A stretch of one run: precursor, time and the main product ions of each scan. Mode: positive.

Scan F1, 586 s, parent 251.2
minor [0-15%] at m/z 135.0, 191.0.
major [15-100%] at m/z 152.9, 174.8, 196.1, 215.0, 222.9, 224.0, 232.0, 233.0, 234.1, 235.1, 240.8, 241.8.

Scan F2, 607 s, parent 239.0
minor [0-15%] at m/z 194.1.
major [15-100%] at m/z 112.8, 133.0, 180.8, 181.9, 183.1, 195.1, 197.1, 203.1, 210.1, 211.1, 220.1, 221.0, 222.1.

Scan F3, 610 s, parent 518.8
minor [0-15%] at m/z 390.8, 404.0, 449.8, 472.9, 482.8, 501.3.
major [15-100%] at m/z 281.0, 298.7, 392.8, 400.9, 401.9, 402.8, 450.7, 502.9.

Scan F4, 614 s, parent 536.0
minor [0-15%] at m/z 400.9, 408.8, 410.8, 416.9, 418.8, 420.8, 466.8, 468.8, 478.9, 519.9.
major [15-100%] at m/z 281.0, 298.7, 503.0, 518.8.

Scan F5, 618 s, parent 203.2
minor [0-15%] at m/z 82.7, 133.0, 134.9, 145.0, 159.0, 160.0, 186.0.
major [15-100%] at m/z 129.0, 142.9, 147.0, 156.9, 160.9, 175.0, 185.0.

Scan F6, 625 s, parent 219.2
minor [0-15%] at m/z 135.0, 149.1, 159.0, 161.1, 163.0, 176.1, 191.1, 202.1, 205.1.
major [15-100%] at m/z 82.7, 177.0, 201.1, 203.0, 204.1.

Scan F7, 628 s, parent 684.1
minor [0-15%] at m/z 267.0, 285.0, 342.1, 359.8, 445.0, 566.7, 568.6, 614.6, 636.6.
major [15-100%] at m/z 341.0, 355.0, 358.6, 428.9, 430.0.

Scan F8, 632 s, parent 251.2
minor [0-15%] at m/z 191.1, 224.9, 234.1, 235.1.
major [15-100%] at m/z 152.9, 174.8, 196.0, 215.0, 222.9, 223.9, 232.0, 233.0, 240.9, 241.9.

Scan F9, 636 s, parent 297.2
minor [0-15%] at m/z 104.0, 180.9, 207.0, 207.9, 209.0, 225.0, 226.0, 227.0, 237.0, 260.9, 278.2, 279.2, 280.1.
major [15-100%] at m/z 281.0.

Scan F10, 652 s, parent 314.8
minor [0-15%] at m/z 140.0, 173.1, 217.1, 246.8, 256.0, 257.9, 298.1.
major [15-100%] at m/z 196.7, 198.7, 255.0, 256.9, 278.9, 296.1, 297.1.

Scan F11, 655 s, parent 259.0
minor [0-15%] at m/z 80.7, 82.7, 140.8, 175.1, 222.1, 231.1, 240.1.
major [15-100%] at m/z 103.9, 154.8, 198.7, 199.9, 200.7, 222.8, 241.0.

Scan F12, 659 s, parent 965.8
major [15-100%] at m/z 780.5, 782.4, 786.4, 788.4, 790.4, 828.4, 830.5, 838.5, 848.4, 896.3, 928.4, 929.6, 945.9, 947.1.

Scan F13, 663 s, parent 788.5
major [15-100%] at m/z 606.4, 662.5, 668.5, 670.3, 671.6, 672.6, 680.5, 682.5, 720.4, 728.4, 730.5, 734.3, 752.7, 770.1.

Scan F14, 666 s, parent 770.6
major [15-100%] at m/z 608.6, 644.6, 652.6, 653.7, 654.7, 662.4, 664.4, 702.4, 716.8, 724.6, 733.8, 734.6, 751.2, 753.1.

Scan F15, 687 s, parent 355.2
minor [0-15%] at m/z 268.9, 339.0, 340.0.
major [15-100%] at m/z 266.9, 268.0, 284.8, 285.8.

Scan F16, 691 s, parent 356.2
minor [0-15%] at m/z 286.8, 339.0, 340.0.
major [15-100%] at m/z 267.0, 268.0, 269.0, 284.8, 285.9.

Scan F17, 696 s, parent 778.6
minor [0-15%] at m/z 546.5, 652.6, 661.5, 670.5, 726.4, 732.5, 759.5, 760.4.
major [15-100%] at m/z 660.4, 662.4, 710.4, 720.4, 722.4, 724.3.

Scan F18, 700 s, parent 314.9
minor [0-15%] at m/z 159.0, 185.1, 217.1, 246.9, 258.0, 269.1.
major [15-100%] at m/z 173.1, 196.8, 198.7, 255.0, 256.9, 279.0, 296.1, 297.2.

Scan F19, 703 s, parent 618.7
minor [0-15%] at m/z 436.7, 492.7, 499.7, 500.6, 529.3, 550.5, 560.6, 600.4.
major [15-100%] at m/z 501.5, 502.6, 519.3, 520.4, 547.3, 548.3.

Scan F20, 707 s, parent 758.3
major [15-100%] at m/z 281.1, 298.8, 429.0, 502.9, 632.6, 639.6, 640.7, 641.7, 642.7, 689.6, 690.5, 700.4, 721.9, 739.1.

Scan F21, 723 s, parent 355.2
minor [0-15%] at m/z 268.9, 339.0, 340.0.
major [15-100%] at m/z 267.0, 268.0, 284.8, 285.8.

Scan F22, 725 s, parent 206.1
minor [0-15%] at m/z 85.8, 147.8.
major [15-100%] at m/z 80.7, 146.8.

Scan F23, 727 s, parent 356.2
minor [0-15%] at m/z 286.9, 339.0, 340.0.
major [15-100%] at m/z 267.0, 267.9, 268.9, 284.8, 285.9.

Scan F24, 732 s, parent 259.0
minor [0-15%] at m/z 80.8, 82.8, 140.9, 146.9, 154.9, 175.1, 231.1, 240.1.
major [15-100%] at m/z 103.9, 198.8, 199.9, 200.7, 222.8, 241.0.

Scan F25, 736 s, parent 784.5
minor [0-15%] at m/z 548.7, 550.6, 602.6, 666.9, 678.5, 716.6, 728.4, 765.4.
major [15-100%] at m/z 664.5, 666.3, 668.4, 724.4, 726.3, 730.3.

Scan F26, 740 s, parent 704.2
minor [0-15%] at m/z 566.6, 578.6, 584.6, 587.7, 588.7, 666.6, 668.7, 685.2.
major [15-100%] at m/z 576.6, 586.7, 634.5, 636.5, 646.4, 668.1.

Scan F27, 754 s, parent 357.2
minor [0-15%] at m/z 270.0, 270.9, 287.8, 340.0, 341.0.
major [15-100%] at m/z 267.0, 268.0, 269.0, 284.9, 285.9, 286.8.

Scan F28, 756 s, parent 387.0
major [15-100%] at m/z 205.0, 206.0, 258.8, 260.9, 266.9, 268.8, 270.8, 272.0, 318.9, 327.0, 328.0, 328.9, 368.2, 369.2.

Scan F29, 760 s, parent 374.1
minor [0-15%] at m/z 254.7, 258.8, 356.1.
major [15-100%] at m/z 256.8, 357.0, 358.0.

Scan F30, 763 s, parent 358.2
minor [0-15%] at m/z 270.9, 288.8, 341.0, 342.0.
major [15-100%] at m/z 267.0, 268.0, 269.0, 270.0, 284.9, 285.9, 286.9, 287.8.

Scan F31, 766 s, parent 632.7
minor [0-15%] at m/z 501.4, 506.6, 514.7, 515.7, 529.3, 534.5, 586.7, 596.6, 614.3.
major [15-100%] at m/z 516.7, 533.3, 547.3, 548.3, 564.6.

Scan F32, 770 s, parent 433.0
major [15-100%] at m/z 196.8, 198.8, 314.7, 315.9, 316.8, 343.0, 344.0, 345.0, 360.7, 361.6, 372.5, 374.0, 374.7, 396.8.

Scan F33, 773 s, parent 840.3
minor [0-15%] at m/z 817.2.
major [15-100%] at m/z 722.5, 723.5, 724.5, 770.6, 772.5, 780.5, 781.6, 782.4, 801.5, 803.5, 804.4, 821.5, 822.4.

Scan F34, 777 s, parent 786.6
minor [0-15%] at m/z 660.6, 669.5, 732.5, 740.6, 749.8, 768.2.
major [15-100%] at m/z 604.4, 666.5, 668.4, 670.4, 680.4, 718.4, 726.3, 728.4.

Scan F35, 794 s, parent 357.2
minor [0-15%] at m/z 269.9, 270.9, 287.8, 340.0, 341.0.
major [15-100%] at m/z 267.0, 268.0, 268.9, 284.9, 285.9, 286.9.

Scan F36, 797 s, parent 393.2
major [15-100%] at m/z 216.8, 256.7, 264.7, 265.9, 266.7, 271.9, 273.9, 274.9, 276.9, 324.7, 355.9, 356.9, 374.2, 375.2.

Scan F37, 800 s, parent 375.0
minor [0-15%] at m/z 192.0, 205.9, 254.7, 257.9, 338.8, 340.1, 356.1, 357.0.
major [15-100%] at m/z 256.7, 258.7, 357.9, 359.0.

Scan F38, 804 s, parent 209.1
minor [0-15%] at m/z 85.9, 124.9, 135.0, 150.0, 167.0, 192.0.
major [15-100%] at m/z 80.7, 82.7, 148.8, 152.9, 181.0, 190.0, 191.0, 193.0.

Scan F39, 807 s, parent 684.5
minor [0-15%] at m/z 564.7, 638.7, 648.7.
major [15-100%] at m/z 341.0, 355.1, 358.6, 428.9, 430.0, 558.5, 565.6, 566.7, 567.7, 568.6, 616.6.

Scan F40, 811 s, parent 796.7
minor [0-15%] at m/z 677.7, 736.4, 777.3.
major [15-100%] at m/z 614.6, 670.5, 678.5, 679.5, 680.4, 728.4, 737.7, 738.4, 740.5, 742.3, 750.5.

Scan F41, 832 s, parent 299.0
minor [0-15%] at m/z 170.0, 180.9, 225.0, 230.0, 254.0, 255.0, 256.1, 283.1.
major [15-100%] at m/z 211.1, 263.0, 271.1, 280.2, 281.1, 282.1.

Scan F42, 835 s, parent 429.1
minor [0-15%] at m/z 196.8, 312.8, 370.0, 370.7, 371.9, 410.1, 411.1.
major [15-100%] at m/z 341.0, 342.0, 358.3, 358.8, 359.7.

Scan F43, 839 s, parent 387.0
major [15-100%] at m/z 206.1, 249.1, 258.8, 260.8, 265.9, 268.8, 270.9, 272.1, 279.1, 318.8, 328.1, 329.0, 368.1, 369.2.

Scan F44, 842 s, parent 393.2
major [15-100%] at m/z 216.8, 218.8, 256.7, 264.8, 265.9, 266.8, 271.9, 273.9, 274.8, 275.9, 276.9, 324.7, 355.9, 375.2.

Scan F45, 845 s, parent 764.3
minor [0-15%] at m/z 648.8, 689.2, 706.4, 716.3.
major [15-100%] at m/z 646.5, 647.6, 674.3, 696.5, 734.2, 735.3, 736.3, 737.3, 746.2, 747.3.

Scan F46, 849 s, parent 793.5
major [15-100%] at m/z 610.4, 674.3, 676.1, 676.7, 678.2, 703.2, 724.4, 733.2, 734.3, 740.3, 763.2, 764.2, 765.2, 775.2.

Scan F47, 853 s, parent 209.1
minor [0-15%] at m/z 85.8, 125.0, 149.9, 152.9, 163.1, 167.1, 189.9, 191.9, 192.9.
major [15-100%] at m/z 80.7, 82.7, 148.8, 181.0, 191.0.

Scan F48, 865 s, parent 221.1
minor [0-15%] at m/z 72.9, 85.9, 104.0, 160.0, 161.0, 165.0, 176.9, 193.0, 203.0, 204.1, 205.0, 206.1, 207.0.
major [15-100%] at m/z 162.8.

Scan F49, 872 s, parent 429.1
minor [0-15%] at m/z 196.7, 312.7, 370.8, 411.1.
major [15-100%] at m/z 341.0, 342.0, 358.2, 358.7, 359.7.

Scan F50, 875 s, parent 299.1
minor [0-15%] at m/z 169.9, 199.0, 211.0, 225.0, 227.1, 229.9, 239.0, 241.0, 262.9, 271.2.
major [15-100%] at m/z 280.1, 281.0, 282.0, 283.0.

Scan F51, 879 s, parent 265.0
minor [0-15%] at m/z 148.9, 167.0, 209.1, 246.1, 248.0, 252.0.
major [15-100%] at m/z 196.7, 205.0, 205.9, 206.8, 247.0, 248.9, 249.9, 251.0.

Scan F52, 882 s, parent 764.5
minor [0-15%] at m/z 638.6, 689.3, 696.5, 704.5, 716.3.
major [15-100%] at m/z 646.5, 647.5, 674.3, 734.3, 735.4, 736.3, 737.3, 746.3, 747.4.

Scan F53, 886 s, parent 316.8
minor [0-15%] at m/z 155.0, 261.1, 271.1, 273.1.
major [15-100%] at m/z 198.8, 200.9, 256.2, 257.0, 257.9, 259.0, 260.1, 281.0, 298.2, 299.2.

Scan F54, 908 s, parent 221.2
minor [0-15%] at m/z 73.9, 151.0, 161.1, 163.0, 175.1.
major [15-100%] at m/z 72.8, 164.9, 179.1, 193.0, 203.0, 204.0, 205.0, 206.1, 207.0.

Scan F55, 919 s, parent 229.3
minor [0-15%] at m/z 201.1.
major [15-100%] at m/z 70.9, 88.8, 100.9, 102.8, 104.8, 117.0, 131.0, 144.9, 150.9, 159.0, 173.0, 187.0, 211.0.

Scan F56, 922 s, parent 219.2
minor [0-15%] at m/z 121.0, 135.1, 149.1, 159.1, 161.1, 162.1, 163.0, 176.1, 177.1, 191.1, 205.1.
major [15-100%] at m/z 201.0, 203.0, 204.0.

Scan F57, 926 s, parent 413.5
minor [0-15%] at m/z 326.1, 370.1.
major [15-100%] at m/z 128.9, 255.0, 269.0, 273.1, 287.1, 301.2, 325.0, 395.3.

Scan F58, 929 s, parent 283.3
minor [0-15%] at m/z 134.0, 211.1, 241.2, 269.9.
major [15-100%] at m/z 265.1, 266.0, 267.0, 268.0, 269.0.

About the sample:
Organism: Scopulariopsis flava
MS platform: LTQ FT
Preparation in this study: Microbial colonies sampled directly with a Prosolia flow-probe liquid microjunction surface sampling; MS1 acquisition on LTQ FT.
Run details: method: flow-probe liquid microjunction sampling, LTQ FT, MS1; material: microbial culture
Dataset: 40 Microbial Strains Worldwide Real-Time Metabolomics Using Flow-Probe Raw Thermo Files
